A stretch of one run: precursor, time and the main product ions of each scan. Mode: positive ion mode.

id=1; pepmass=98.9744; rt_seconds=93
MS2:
97.989|1
98.058|1
98.954|3
98.974|100
//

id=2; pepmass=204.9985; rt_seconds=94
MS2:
98.976|100
116.984|19
132.959|16
144.973|19
158.995|74
162.992|26
163.014|27
177.005|63
183.029|19
195.016|86
//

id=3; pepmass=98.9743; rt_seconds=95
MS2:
97.971|2
98.097|2
98.974|100
//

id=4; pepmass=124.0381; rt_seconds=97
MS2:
80.047|8
81.068|5
111.002|3
124.038|100
//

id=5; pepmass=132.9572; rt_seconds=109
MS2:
86.094|49
90.903|10
90.943|5
100.938|10
100.987|10
123.000|9
132.958|100
//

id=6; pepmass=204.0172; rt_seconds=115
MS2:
98.974|100
116.986|41
158.975|23
159.000|28
162.991|33
163.021|21
176.981|32
177.005|43
181.003|19
195.017|26
//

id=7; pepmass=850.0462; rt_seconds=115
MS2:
227.928|8
270.898|9
523.976|9
563.982|9
583.966|10
641.340|8
655.946|12
675.982|12
808.001|100
809.003|32
//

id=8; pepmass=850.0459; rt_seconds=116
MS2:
132.985|7
469.964|6
524.750|6
660.878|6
675.968|8
807.805|6
807.993|100
809.007|24
810.004|9
850.049|23
//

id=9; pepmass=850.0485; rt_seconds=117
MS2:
115.036|7
175.983|8
185.950|8
451.951|11
662.291|14
675.980|19
807.940|11
807.993|100
808.999|18
850.044|38
//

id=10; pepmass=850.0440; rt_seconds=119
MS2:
175.987|8
207.121|9
266.926|9
328.967|9
492.962|8
543.965|14
675.986|24
807.997|100
809.007|12
850.050|27
//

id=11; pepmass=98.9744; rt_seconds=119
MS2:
97.966|3
98.975|100
99.083|4
99.358|1
//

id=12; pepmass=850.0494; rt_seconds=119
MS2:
161.037|7
210.922|7
548.873|14
559.423|9
675.987|11
678.048|7
808.002|100
809.010|17
811.077|8
850.040|36
//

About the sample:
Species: Mus musculus
Instrument: maXis
Health: autism spectrum disorder model
Project: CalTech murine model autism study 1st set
